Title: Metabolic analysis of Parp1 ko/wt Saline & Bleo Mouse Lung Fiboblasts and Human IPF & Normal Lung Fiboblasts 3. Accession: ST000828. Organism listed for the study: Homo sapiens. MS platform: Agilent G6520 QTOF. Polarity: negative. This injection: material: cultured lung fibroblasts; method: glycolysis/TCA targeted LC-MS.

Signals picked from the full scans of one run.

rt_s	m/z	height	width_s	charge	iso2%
638	253.217	9.7e2	78	-	-
638	208.070	7.7e2	41	-	-
639	136.892	5.8e2	54	-	-
639	183.005	5.7e2	28	-	-
639	417.068	4.4e2	7	-	-
640	325.015	5.7e2	10	-	-
640	157.086	5.2e2	8	-	-
641	171.103	7.0e2	9	-	-
641	1046.003	5.9e2	30	-	-
642	1080.007	6.9e2	46	-	-
642	693.975	6.0e2	25	-	-
642	989.003	5.8e2	11	-	-
642	276.049	5.5e2	10	-	-
642	380.986	4.4e2	7	-	-
643	136.935	5.0e2	18	-	-
644	279.231	7.5e2	39	-	-
646	121.029	9.9e2	7	-	-
646	171.101	7.8e2	15	-	-
646	316.058	7.8e2	16	-	-
646	286.909	5.8e2	12	-	-
647	250.038	8.1e2	9	-	-
647	271.156	5.9e2	14	-	-
648	129.091	8.9e2	59	-	-
648	299.005	8.4e2	15	-	-
648	121.033	6.8e2	17	-	-
648	312.905	6.3e2	10	-	-
648	211.063	6.2e2	17	-	-
648	709.937	4.4e2	21	-	-
649	176.984	7.7e2	10	-	-
649	174.990	7.1e2	9	-	-
649	192.958	5.0e2	28	-	-
650	325.020	7.4e2	10	-	-
653	235.179	8.9e2	54	-	-
653	156.989	5.0e2	13	-	-
653	280.977	4.5e2	26	-	-
654	299.003	9.0e2	30	-	-
654	856.982	7.3e2	15	-	-
654	1080.012	6.2e2	14	-	-
654	423.089	4.9e2	7	-	-
654	1010.020	4.8e2	33	-	-
654	603.955	4.5e2	16	-	-
657	345.012	5.1e2	9	-	-
659	116.071	7.6e2	12	-	-
660	199.169	8.5e2	21	-	-
661	330.918	8.5e2	53	-	-
661	269.246	8.0e2	30	-	-
661	316.064	6.6e2	30	-	-
662	423.086	4.5e2	6	-	-
663	330.915	6.4e2	7	-	-
663	118.967	4.8e2	16	-	-
664	387.023	5.6e2	24	-	-
665	250.041	5.6e2	21	-	-
665	303.232	4.5e2	10	-	-
666	312.909	6.4e2	13	-	-
667	435.081	6.0e2	31	-	-
667	262.058	5.0e2	9	-	-
669	317.089	4.4e2	10	-	-
670	276.048	6.6e2	5	-	-
671	174.990	6.7e2	15	-	-
671	197.807	6.4e2	27	-	-
671	208.073	5.7e2	8	-	-
672	116.970	9.7e2	26	-	-
672	581.957	7.8e2	67	-	-
672	195.811	4.7e2	23	-	-
675	176.984	9.0e2	26	-	-
675	177.037	6.5e2	14	-	-
675	423.091	4.6e2	17	-	-
676	1008.002	5.5e2	26	-	-
677	152.936	7.0e2	29	-	-
677	707.987	5.4e2	7	-	-
677	897.015	4.8e2	31	-	-
678	116.073	6.8e2	20	-	-
678	276.048	5.7e2	10	-	-
679	299.008	8.8e2	6	-	-
679	325.018	6.2e2	11	-	-
679	280.979	4.3e2	6	-	-
680	856.975	9.3e2	11	-	-
680	286.910	5.7e2	30	-	-
680	388.129	4.7e2	40	-	-
681	197.807	7.5e2	22	-	-
681	1080.007	7.1e2	165	-	-
681	250.037	5.5e2	18	-	-
683	755.976	8.7e2	14	-	-
683	316.063	5.3e2	14	-	-
683	192.957	5.2e2	14	-	-
683	271.085	5.0e2	11	-	-
683	470.254	4.4e2	21	-	-
685	312.911	6.1e2	9	-	-
685	136.934	5.8e2	13	-	-
686	380.991	5.4e2	6	-	-
686	138.019	5.0e2	25	-	-
687	142.019	8.0e2	15	-	-
687	173.956	5.8e2	13	-	-
687	156.988	5.5e2	30	-	-
687	181.004	5.5e2	8	-	-
687	177.037	5.4e2	5	-	-
689	227.203	8.2e2	7	-	-
690	116.071	6.5e2	22	-	-
690	709.937	5.1e2	20	-	-
690	435.086	5.1e2	21	-	-
